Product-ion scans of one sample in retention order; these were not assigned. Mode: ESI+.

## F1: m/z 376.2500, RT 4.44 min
# m/z | height
125.0386 | 9
208.1232 | 11
209.1065 | 27
218.1074 | 14
275.1582 | 20
292.1875 | 48
293.1724 | 21
302.1718 | 46
303.1741 | 8
376.2498 | 100

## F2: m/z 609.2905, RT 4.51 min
# m/z | height
119.0518 | 52
120.0551 | 7
135.0494 | 21
138.0351 | 6
195.0640 | 100
196.0674 | 11
437.1867 | 6

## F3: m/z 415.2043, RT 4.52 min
# m/z | height
107.0497 | 13
119.0520 | 100
120.0559 | 17
135.0494 | 10

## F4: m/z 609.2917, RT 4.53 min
# m/z | height
107.0495 | 5
119.0520 | 55
120.0549 | 6
135.0490 | 21
138.0350 | 6
195.0639 | 100
196.0659 | 14
437.1867 | 6

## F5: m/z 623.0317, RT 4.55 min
# m/z | height
331.9412 | 13
393.9621 | 23
413.9698 | 16
415.9653 | 18
455.9818 | 20
475.9895 | 24
477.9845 | 40
540.0032 | 100
558.0149 | 32
623.0315 | 76

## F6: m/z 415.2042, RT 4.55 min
# m/z | height
107.0487 | 13
119.0518 | 100
120.0549 | 15
133.0330 | 4
135.0490 | 13
297.1611 | 5
315.1697 | 8

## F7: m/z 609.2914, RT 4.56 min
# m/z | height
119.0517 | 54
120.0543 | 5
129.0703 | 5
135.0472 | 16
138.0349 | 5
195.0644 | 100
196.0683 | 8
351.1691 | 5
369.1871 | 7
437.1918 | 10

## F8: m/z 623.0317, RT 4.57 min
# m/z | height
331.9405 | 14
393.9622 | 25
413.9685 | 18
415.9644 | 15
455.9818 | 21
475.9884 | 28
477.9842 | 40
540.0029 | 100
558.0142 | 33
623.0317 | 71

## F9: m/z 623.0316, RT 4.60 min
# m/z | height
331.9410 | 14
393.9623 | 23
413.9689 | 16
415.9645 | 15
455.9807 | 20
475.9884 | 23
477.9843 | 38
540.0032 | 100
558.0147 | 31
623.0319 | 73

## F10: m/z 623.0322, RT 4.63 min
# m/z | height
331.9414 | 14
393.9615 | 26
413.9685 | 16
415.9651 | 14
455.9818 | 23
475.9893 | 26
477.9840 | 39
540.0030 | 100
558.0144 | 37
623.0317 | 74

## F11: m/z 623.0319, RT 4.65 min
# m/z | height
331.9419 | 14
393.9618 | 26
413.9690 | 16
415.9645 | 15
455.9818 | 21
475.9892 | 23
477.9837 | 41
540.0034 | 100
558.0146 | 36
623.0311 | 72

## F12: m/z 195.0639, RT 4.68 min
# m/z | height
83.0204 | 7
109.0040 | 5
110.0360 | 26
123.0095 | 17
138.0353 | 100
195.0636 | 25

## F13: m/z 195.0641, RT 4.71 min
# m/z | height
83.0203 | 8
109.0043 | 5
110.0363 | 28
123.0098 | 17
138.0354 | 100
195.0639 | 24

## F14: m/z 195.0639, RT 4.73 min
# m/z | height
83.0209 | 7
109.0046 | 5
110.0363 | 28
123.0094 | 15
138.0355 | 100
195.0638 | 25

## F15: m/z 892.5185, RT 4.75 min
# m/z | height
320.1478 | 2
745.4503 | 11
746.4479 | 3
747.4634 | 3
892.5192 | 100

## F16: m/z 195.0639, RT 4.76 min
# m/z | height
83.0209 | 7
109.0039 | 6
110.0361 | 23
123.0095 | 16
138.0353 | 100
139.0390 | 4
195.0636 | 25

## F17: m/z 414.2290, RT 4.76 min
# m/z | height
119.0511 | 4
133.0329 | 9
155.0543 | 4
311.1709 | 5
329.1562 | 10
335.1386 | 5
353.1577 | 4
396.2179 | 40
397.2185 | 9
414.2279 | 100

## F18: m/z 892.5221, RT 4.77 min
# m/z | height
155.0559 | 2
476.4593 | 2
745.4438 | 13
746.4574 | 6
747.4579 | 2
892.5198 | 100

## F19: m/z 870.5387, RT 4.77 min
# m/z | height
86.0570 | 30
155.0527 | 16
297.2015 | 9
320.1471 | 94
321.1523 | 17
325.1988 | 100
326.1974 | 16
433.2350 | 9
438.2880 | 65
439.2918 | 22

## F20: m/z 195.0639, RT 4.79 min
# m/z | height
83.0206 | 8
109.0041 | 5
110.0361 | 24
123.0096 | 16
138.0354 | 100
195.0636 | 23

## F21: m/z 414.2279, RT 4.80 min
# m/z | height
84.0411 | 6
104.9563 | 7
119.0527 | 7
129.0722 | 5
186.9709 | 4
311.1775 | 7
329.1817 | 7
396.2173 | 19
397.2190 | 10
414.2285 | 100

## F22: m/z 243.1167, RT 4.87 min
# m/z | height
98.9386 | 100
116.9520 | 35
120.0473 | 6
134.9645 | 12
154.0443 | 8

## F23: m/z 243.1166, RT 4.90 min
# m/z | height
98.0238 | 5
98.9383 | 100
99.9407 | 5
116.9524 | 34
120.0477 | 11
124.0531 | 4
134.9657 | 24
154.0443 | 14

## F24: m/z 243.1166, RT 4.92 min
# m/z | height
98.0215 | 5
98.9382 | 100
102.9328 | 6
116.9518 | 51
120.0479 | 12
124.0539 | 9
134.9657 | 20
152.9787 | 12
154.0471 | 9
199.0992 | 4

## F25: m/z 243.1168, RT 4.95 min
# m/z | height
70.0221 | 7
98.0211 | 9
98.9380 | 100
116.9520 | 35
120.0469 | 7
134.9660 | 22
152.9788 | 7
153.0372 | 4
154.0452 | 14

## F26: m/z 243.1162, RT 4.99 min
# m/z | height
81.0303 | 6
98.9379 | 100
116.9526 | 46
120.0473 | 22
124.0536 | 9
130.0323 | 5
134.9657 | 24
153.0376 | 5
154.0450 | 13
172.0844 | 8

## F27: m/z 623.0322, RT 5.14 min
# m/z | height
331.9421 | 14
393.9630 | 28
413.9691 | 16
415.9655 | 14
455.9816 | 21
475.9891 | 25
477.9845 | 38
540.0035 | 100
558.0140 | 34
623.0317 | 74

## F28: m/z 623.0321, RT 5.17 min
# m/z | height
331.9415 | 14
393.9622 | 22
413.9697 | 14
415.9643 | 15
455.9818 | 21
475.9883 | 22
477.9846 | 37
540.0029 | 100
558.0143 | 35
623.0319 | 81

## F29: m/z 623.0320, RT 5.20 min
# m/z | height
331.9422 | 15
393.9630 | 23
413.9689 | 16
415.9645 | 15
455.9816 | 22
475.9888 | 23
477.9850 | 39
540.0034 | 100
558.0143 | 32
623.0323 | 67

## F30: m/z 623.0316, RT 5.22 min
# m/z | height
331.9416 | 14
393.9622 | 27
413.9690 | 18
415.9641 | 14
455.9812 | 24
475.9881 | 24
477.9843 | 40
540.0034 | 100
558.0140 | 33
623.0314 | 75

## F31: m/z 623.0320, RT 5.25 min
# m/z | height
331.9419 | 14
393.9626 | 28
413.9694 | 15
415.9654 | 13
455.9817 | 20
475.9894 | 24
477.9842 | 38
540.0035 | 100
558.0140 | 34
623.0319 | 81

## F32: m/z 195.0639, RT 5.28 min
# m/z | height
83.0201 | 9
110.0361 | 30
123.0099 | 15
138.0354 | 100
195.0638 | 24

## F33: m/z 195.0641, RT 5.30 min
# m/z | height
83.0199 | 5
110.0362 | 25
123.0093 | 14
138.0352 | 100
139.0374 | 5
195.0638 | 27

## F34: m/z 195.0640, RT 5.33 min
# m/z | height
83.0204 | 8
110.0357 | 29
123.0094 | 18
138.0353 | 100
139.0391 | 5
195.0642 | 26

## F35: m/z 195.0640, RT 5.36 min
# m/z | height
83.0200 | 8
110.0362 | 23
123.0098 | 15
138.0351 | 100
195.0638 | 23

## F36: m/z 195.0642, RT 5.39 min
# m/z | height
83.0208 | 7
109.0047 | 4
110.0362 | 27
123.0101 | 15
138.0354 | 100
195.0634 | 22

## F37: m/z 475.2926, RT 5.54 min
# m/z | height
104.9558 | 11
128.9200 | 5
186.9674 | 4
251.0289 | 100
252.0327 | 9
307.0954 | 81
308.0979 | 18
363.1609 | 61
364.1664 | 12
473.3370 | 12

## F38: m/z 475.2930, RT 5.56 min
# m/z | height
104.9553 | 9
251.0282 | 100
252.0326 | 13
307.0955 | 85
308.0998 | 16
363.1614 | 47
364.1675 | 19
419.2300 | 4
473.3437 | 11

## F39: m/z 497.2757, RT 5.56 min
# m/z | height
104.9566 | 17
128.9229 | 9
186.9702 | 25
268.9791 | 5
441.2064 | 28
442.2139 | 10
497.2748 | 100

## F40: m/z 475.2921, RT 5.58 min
# m/z | height
104.9555 | 5
147.0868 | 7
251.0289 | 100
252.0324 | 17
307.0948 | 90
308.0996 | 20
363.1622 | 62
364.1652 | 14

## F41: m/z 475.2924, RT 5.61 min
# m/z | height
251.0281 | 100
252.0314 | 14
307.0954 | 84
308.0984 | 20
363.1617 | 57
364.1662 | 23

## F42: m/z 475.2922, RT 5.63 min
# m/z | height
251.0284 | 100
252.0321 | 12
307.0959 | 72
308.0988 | 18
363.1618 | 53
364.1665 | 12

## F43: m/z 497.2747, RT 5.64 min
# m/z | height
104.9558 | 8
120.0496 | 3
128.9232 | 3
184.8649 | 2
186.9703 | 7
385.1473 | 4
441.2116 | 40
442.2146 | 11
497.2743 | 100

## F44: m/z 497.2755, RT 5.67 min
# m/z | height
104.9561 | 9
128.9211 | 3
186.9698 | 11
254.9636 | 5
264.9359 | 4
268.9843 | 3
385.1410 | 3
441.2098 | 41
442.2123 | 15
497.2748 | 100

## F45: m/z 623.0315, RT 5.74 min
# m/z | height
331.9415 | 13
393.9615 | 26
413.9686 | 16
415.9643 | 16
455.9807 | 20
475.9883 | 24
477.9840 | 37
540.0038 | 100
558.0152 | 31
623.0315 | 77

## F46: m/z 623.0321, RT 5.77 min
# m/z | height
331.9407 | 12
393.9625 | 26
413.9680 | 14
415.9647 | 15
455.9817 | 21
475.9882 | 20
477.9845 | 36
540.0033 | 100
558.0140 | 32
623.0321 | 71

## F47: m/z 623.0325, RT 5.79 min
# m/z | height
331.9419 | 14
393.9608 | 29
413.9685 | 15
415.9641 | 17
455.9814 | 21
475.9891 | 24
477.9836 | 40
540.0031 | 100
558.0150 | 35
623.0316 | 76

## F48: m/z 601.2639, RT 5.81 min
# m/z | height
214.9481 | 5
228.9619 | 15
519.2568 | 100
520.2614 | 34
521.2668 | 6

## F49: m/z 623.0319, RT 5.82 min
# m/z | height
331.9412 | 12
393.9619 | 27
413.9700 | 18
415.9654 | 12
455.9833 | 21
475.9880 | 25
477.9845 | 43
540.0035 | 100
558.0154 | 38
623.0317 | 80

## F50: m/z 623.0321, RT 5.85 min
# m/z | height
331.9413 | 14
393.9637 | 28
413.9695 | 17
415.9657 | 13
455.9826 | 21
475.9884 | 24
477.9844 | 37
540.0032 | 100
558.0148 | 29
623.0310 | 79

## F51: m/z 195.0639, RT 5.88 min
# m/z | height
83.0196 | 8
109.0049 | 5
110.0359 | 26
123.0092 | 17
138.0354 | 100
139.0394 | 5
195.0638 | 24

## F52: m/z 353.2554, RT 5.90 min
# m/z | height
104.9563 | 100
111.9916 | 4
186.9723 | 23
187.9774 | 4
268.9783 | 5
314.1988 | 5
331.2014 | 7
353.2529 | 11

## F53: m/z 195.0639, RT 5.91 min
# m/z | height
83.0197 | 8
109.0043 | 5
110.0360 | 24
123.0096 | 15
138.0354 | 100
195.0638 | 27

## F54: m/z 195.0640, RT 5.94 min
# m/z | height
83.0202 | 6
110.0363 | 27
123.0103 | 14
138.0352 | 100
195.0631 | 27

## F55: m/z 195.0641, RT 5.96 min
# m/z | height
109.0054 | 4
110.0366 | 24
123.0101 | 12
138.0356 | 100
195.0638 | 33

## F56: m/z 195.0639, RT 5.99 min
# m/z | height
83.0198 | 9
109.0038 | 4
110.0365 | 21
123.0094 | 15
138.0351 | 100
195.0646 | 29

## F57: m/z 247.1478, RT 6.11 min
# m/z | height
83.0207 | 10
98.0213 | 6
107.0234 | 9
120.0469 | 5
124.0541 | 100
148.0571 | 27
149.0590 | 4
154.0457 | 10
165.0844 | 8

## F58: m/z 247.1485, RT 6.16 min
# m/z | height
70.0257 | 5
107.0231 | 13
120.0482 | 6
124.0538 | 100
125.0514 | 5
148.0565 | 25
165.0865 | 5
170.0334 | 5

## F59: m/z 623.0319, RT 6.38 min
# m/z | height
331.9421 | 12
393.9635 | 20
413.9704 | 15
415.9645 | 13
455.9809 | 18
475.9898 | 23
477.9851 | 38
540.0035 | 100
558.0148 | 30
623.0319 | 78

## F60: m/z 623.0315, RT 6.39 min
# m/z | height
331.9416 | 12
393.9625 | 23
413.9693 | 17
415.9647 | 16
455.9827 | 19
475.9887 | 23
477.9839 | 36
540.0035 | 100
558.0153 | 33
623.0316 | 76

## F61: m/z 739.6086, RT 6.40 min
# m/z | height
104.9580 | 5
198.9494 | 13
228.9591 | 7
268.9860 | 6
381.2866 | 100
382.2928 | 18
425.1886 | 4
519.2551 | 9

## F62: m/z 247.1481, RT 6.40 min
# m/z | height
98.0214 | 4
107.0244 | 7
120.0446 | 5
124.0542 | 100
125.0579 | 10
148.0584 | 22
149.0614 | 4
154.0440 | 5
165.0869 | 10

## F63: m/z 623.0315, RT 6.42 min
# m/z | height
331.9398 | 13
393.9622 | 26
413.9695 | 16
415.9646 | 13
455.9806 | 24
475.9906 | 22
477.9836 | 39
540.0027 | 100
558.0150 | 35
623.0316 | 69

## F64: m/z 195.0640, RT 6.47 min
# m/z | height
83.0212 | 10
110.0358 | 32
123.0098 | 18
138.0354 | 100
195.0634 | 26

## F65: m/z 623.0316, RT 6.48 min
# m/z | height
331.9425 | 14
393.9613 | 26
413.9690 | 15
415.9654 | 14
455.9809 | 20
475.9905 | 22
477.9836 | 44
540.0031 | 100
558.0131 | 35
623.0316 | 76

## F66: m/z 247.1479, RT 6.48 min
# m/z | height
80.9097 | 5
83.0208 | 4
107.0248 | 15
120.0464 | 5
124.0539 | 100
125.0573 | 9
148.0589 | 26
154.0441 | 9

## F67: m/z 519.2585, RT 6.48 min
# m/z | height
104.9555 | 5
123.0828 | 8
128.9249 | 3
184.8640 | 12
186.9673 | 3
228.9607 | 5
444.3706 | 3
446.3868 | 3
517.4760 | 6
519.2579 | 100

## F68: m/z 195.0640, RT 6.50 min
# m/z | height
69.0012 | 4
83.0197 | 9
109.0040 | 8
110.0363 | 23
123.0097 | 22
138.0347 | 100
195.0635 | 31

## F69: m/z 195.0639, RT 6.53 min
# m/z | height
83.0206 | 6
109.0058 | 4
110.0358 | 26
123.0095 | 14
138.0355 | 100
139.0383 | 5
195.0629 | 24

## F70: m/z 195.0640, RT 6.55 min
# m/z | height
83.0206 | 7
109.0034 | 6
110.0360 | 33
123.0103 | 21
138.0352 | 100
139.0379 | 6
195.0643 | 23

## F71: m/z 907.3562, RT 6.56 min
# m/z | height
515.1908 | 1
907.3558 | 100

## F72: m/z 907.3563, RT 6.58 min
# m/z | height
515.1901 | 1
907.3562 | 100

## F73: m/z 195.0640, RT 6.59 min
# m/z | height
83.0205 | 9
97.0015 | 5
109.0036 | 5
110.0365 | 33
123.0099 | 25
138.0350 | 100
154.0457 | 5
195.0650 | 29

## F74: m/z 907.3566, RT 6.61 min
# m/z | height
515.1962 | 1
907.3561 | 100

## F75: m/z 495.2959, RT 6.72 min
# m/z | height
104.9567 | 6
184.8658 | 14
284.8001 | 3
301.1257 | 3
329.2327 | 3
413.2545 | 8
414.2632 | 4
415.2677 | 3
441.2156 | 5
495.2958 | 100

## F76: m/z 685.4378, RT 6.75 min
# m/z | height
128.9224 | 1
163.9799 | 1
184.8634 | 3
185.8662 | 1
228.9639 | 2
284.7971 | 1
346.7774 | 1
519.2567 | 9
520.2574 | 1
685.4362 | 100

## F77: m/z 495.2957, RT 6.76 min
# m/z | height
104.9563 | 6
184.8642 | 15
186.9722 | 4
329.2277 | 6
415.2732 | 7
495.2959 | 100

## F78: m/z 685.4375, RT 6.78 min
# m/z | height
104.9562 | 1
184.8652 | 3
228.9629 | 2
346.7852 | 1
421.1339 | 1
519.2595 | 7
520.2626 | 2
521.2684 | 1
523.4701 | 1
685.4370 | 100

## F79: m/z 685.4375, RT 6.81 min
# m/z | height
184.8647 | 3
186.9671 | 1
228.9605 | 1
266.8751 | 1
284.7992 | 1
346.7767 | 1
421.1215 | 1
519.2554 | 7
520.2615 | 3
685.4374 | 100

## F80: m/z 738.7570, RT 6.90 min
# m/z | height
184.8638 | 4
198.9534 | 5
228.9654 | 5
519.2572 | 5
723.9977 | 10
724.2493 | 22
724.4990 | 13
724.7497 | 6
735.5093 | 4
738.7581 | 100

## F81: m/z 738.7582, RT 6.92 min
# m/z | height
198.9496 | 5
519.2570 | 10
699.9777 | 4
724.0032 | 13
724.2491 | 15
724.5006 | 17
724.7512 | 5
735.4995 | 6
736.3134 | 4
738.7576 | 100

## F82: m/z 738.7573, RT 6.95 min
# m/z | height
184.8611 | 4
228.9651 | 7
519.2642 | 8
724.0015 | 11
724.2488 | 15
724.4982 | 12
724.7493 | 8
724.9995 | 7
736.4918 | 5
738.7578 | 100

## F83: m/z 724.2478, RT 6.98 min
# m/z | height
184.8659 | 5
685.4365 | 100
686.4399 | 40
687.4464 | 6
724.2465 | 44

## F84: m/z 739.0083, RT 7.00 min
# m/z | height
184.8629 | 7
186.9728 | 7
198.9524 | 6
723.9915 | 16
724.2432 | 16
724.4971 | 18
724.7416 | 6
736.5050 | 6
737.5076 | 6
739.0084 | 100

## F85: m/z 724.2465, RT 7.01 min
# m/z | height
184.8636 | 6
685.4374 | 100
686.4403 | 38
687.4443 | 11
724.2477 | 54

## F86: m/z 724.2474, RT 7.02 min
# m/z | height
685.4376 | 100
686.4398 | 40
687.4485 | 6
724.2457 | 44

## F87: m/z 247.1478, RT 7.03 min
# m/z | height
80.9097 | 6
83.0197 | 6
107.0249 | 15
124.0534 | 100
125.0575 | 6
148.0579 | 27
165.0866 | 10
184.8643 | 13

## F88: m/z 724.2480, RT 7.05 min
# m/z | height
685.4362 | 100
686.4437 | 34
687.4404 | 9
724.2467 | 36

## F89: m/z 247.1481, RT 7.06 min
# m/z | height
107.0246 | 8
124.0540 | 100
125.0572 | 5
148.0571 | 32
165.0859 | 12
184.8637 | 13

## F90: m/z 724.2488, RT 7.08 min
# m/z | height
228.9611 | 6
685.4395 | 100
686.4413 | 29
687.4484 | 11
724.2468 | 49

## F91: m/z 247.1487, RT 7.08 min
# m/z | height
83.0208 | 7
104.9555 | 5
124.0543 | 100
125.0564 | 5
148.0584 | 20
165.0869 | 9
184.8637 | 11

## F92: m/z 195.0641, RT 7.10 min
# m/z | height
83.0205 | 6
109.0044 | 11
110.0357 | 31
123.0093 | 15
138.0353 | 100
154.0436 | 4
195.0651 | 20

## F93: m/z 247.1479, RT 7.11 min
# m/z | height
80.9079 | 8
107.0239 | 5
124.0543 | 100
125.0600 | 7
148.0580 | 39
165.0854 | 8
184.8641 | 17

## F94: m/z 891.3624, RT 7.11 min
# m/z | height
284.8013 | 1
366.8073 | 1
415.1341 | 7
416.1411 | 4
474.3048 | 1
499.1966 | 1
815.5537 | 1
844.8416 | 1
891.3624 | 100

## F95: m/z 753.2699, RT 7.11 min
# m/z | height
519.2551 | 20
685.4363 | 20
738.5109 | 31
738.7584 | 48
739.0099 | 31
739.2576 | 33
749.7670 | 52
750.0190 | 54
750.2676 | 44
753.2679 | 100

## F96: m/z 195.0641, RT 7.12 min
# m/z | height
83.0198 | 10
109.0031 | 4
110.0365 | 28
123.0098 | 19
138.0355 | 100
139.0378 | 6
195.0645 | 24

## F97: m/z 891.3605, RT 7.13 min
# m/z | height
228.9651 | 1
415.1368 | 5
416.1385 | 1
499.1960 | 1
888.6225 | 1
891.3617 | 100

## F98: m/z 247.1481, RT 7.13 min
# m/z | height
65.9907 | 5
104.9561 | 7
107.0228 | 7
124.0541 | 100
148.0575 | 33
165.0855 | 12
184.8646 | 10

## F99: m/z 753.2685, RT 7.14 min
# m/z | height
519.2593 | 14
738.5060 | 31
738.7564 | 55
739.0099 | 20
739.2545 | 15
749.7640 | 41
750.0149 | 54
750.2655 | 50
750.5146 | 18
753.2663 | 100

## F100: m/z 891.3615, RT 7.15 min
# m/z | height
415.1363 | 7
416.1418 | 2
499.1978 | 2
889.1154 | 1
891.3608 | 100

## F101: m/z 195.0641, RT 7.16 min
# m/z | height
110.0356 | 30
111.0201 | 4
123.0098 | 13
138.0351 | 100
195.0629 | 30

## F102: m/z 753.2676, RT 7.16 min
# m/z | height
738.5047 | 34
738.7591 | 56
739.0084 | 34
739.2529 | 25
749.5090 | 19
749.7645 | 86
750.0191 | 58
750.2662 | 47
750.5100 | 28
753.2661 | 100

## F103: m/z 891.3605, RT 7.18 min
# m/z | height
184.8609 | 1
228.9617 | 1
284.8020 | 1
415.1365 | 6
416.1321 | 1
499.1924 | 1
501.0165 | 1
641.4343 | 1
801.3141 | 1
891.3600 | 100

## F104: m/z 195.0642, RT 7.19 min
# m/z | height
69.0016 | 4
83.0207 | 5
98.0220 | 5
109.0029 | 6
110.0370 | 19
123.0088 | 7
138.0350 | 100
195.0633 | 24

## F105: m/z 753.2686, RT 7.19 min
# m/z | height
738.5070 | 26
738.7590 | 42
739.0078 | 36
739.2594 | 13
749.5110 | 17
749.7672 | 51
750.0170 | 53
750.2641 | 30
750.5131 | 16
753.2700 | 100

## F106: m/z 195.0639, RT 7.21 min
# m/z | height
83.0202 | 5
110.0360 | 18
123.0095 | 14
138.0350 | 100
139.0403 | 6
195.0652 | 19

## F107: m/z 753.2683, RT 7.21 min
# m/z | height
738.5080 | 31
738.7589 | 52
739.0079 | 37
739.2627 | 23
749.5158 | 25
749.7651 | 55
750.0120 | 65
750.2632 | 46
750.5213 | 23
753.2673 | 100

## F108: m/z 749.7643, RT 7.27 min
# m/z | height
519.2590 | 19
587.5476 | 12
685.4366 | 26
686.4388 | 8
738.5057 | 15
738.7549 | 25
739.0049 | 15
746.5143 | 10
746.7097 | 10
749.7647 | 100

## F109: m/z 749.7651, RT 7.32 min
# m/z | height
186.9740 | 8
254.9666 | 8
519.2581 | 14
587.5471 | 14
685.4370 | 24
738.5016 | 14
738.7598 | 18
738.9980 | 8
746.7146 | 14
749.7656 | 100

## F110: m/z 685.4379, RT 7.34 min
# m/z | height
172.9522 | 1
184.8640 | 2
186.9720 | 1
254.9660 | 1
266.8742 | 1
268.9838 | 1
519.2563 | 6
520.2590 | 2
683.3451 | 1
685.4372 | 100

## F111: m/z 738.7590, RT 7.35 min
# m/z | height
409.2624 | 2
587.5496 | 5
670.4628 | 2
723.9954 | 5
724.2443 | 9
724.4991 | 10
724.7472 | 4
736.0897 | 3
736.4948 | 3
738.7582 | 100

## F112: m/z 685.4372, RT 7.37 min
# m/z | height
104.9554 | 2
172.9503 | 1
184.8634 | 2
186.9709 | 1
228.9620 | 1
268.9803 | 1
519.2596 | 5
520.2636 | 2
685.4367 | 100

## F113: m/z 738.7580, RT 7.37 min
# m/z | height
467.3027 | 2
525.3505 | 2
587.5459 | 3
723.9937 | 4
724.2473 | 7
724.4995 | 7
724.7528 | 3
735.5014 | 2
736.4977 | 3
738.7567 | 100

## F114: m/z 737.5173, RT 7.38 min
# m/z | height
467.3042 | 40
496.3198 | 34
525.3470 | 38
587.5490 | 66
641.4340 | 47
723.9951 | 57
724.2490 | 100
724.4942 | 87
724.7427 | 59
725.0018 | 33

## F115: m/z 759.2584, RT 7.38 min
# m/z | height
228.9650 | 8
723.9966 | 9
724.2429 | 18
724.4956 | 16
738.5039 | 45
738.7567 | 100
739.0085 | 97
739.2608 | 43
739.5059 | 36
739.7628 | 13

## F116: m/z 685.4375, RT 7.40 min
# m/z | height
104.9550 | 1
172.9546 | 1
184.8632 | 2
186.9697 | 2
268.9852 | 1
346.7764 | 1
519.2549 | 5
520.2589 | 3
683.4335 | 1
685.4365 | 100

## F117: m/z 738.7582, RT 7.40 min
# m/z | height
519.2576 | 2
587.5416 | 3
588.5531 | 2
723.9971 | 6
724.2474 | 12
724.4994 | 6
724.7463 | 4
724.9915 | 2
735.4970 | 2
738.7568 | 100

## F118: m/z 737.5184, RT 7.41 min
# m/z | height
228.9620 | 67
467.3016 | 34
474.3052 | 40
554.3693 | 44
587.5480 | 52
641.4412 | 33
724.2444 | 79
724.5032 | 77
724.7469 | 100
735.2542 | 43

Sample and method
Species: Paenibacillus
MS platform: impact HD
Preparation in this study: Culture extracts by C18 SPE eluted with methanol; UltiMate 3000 UPLC, Kinetex C18 column (50x2.1 mm), Bruker maXis Impact Q-TOF, ESI positive mode.
Sample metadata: medium: Nutrient Broth; material: bacterial culture extract; treatment: coffee extract; time: 96 h
Data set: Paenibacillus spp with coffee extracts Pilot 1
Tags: Paenibacillus, Coffee
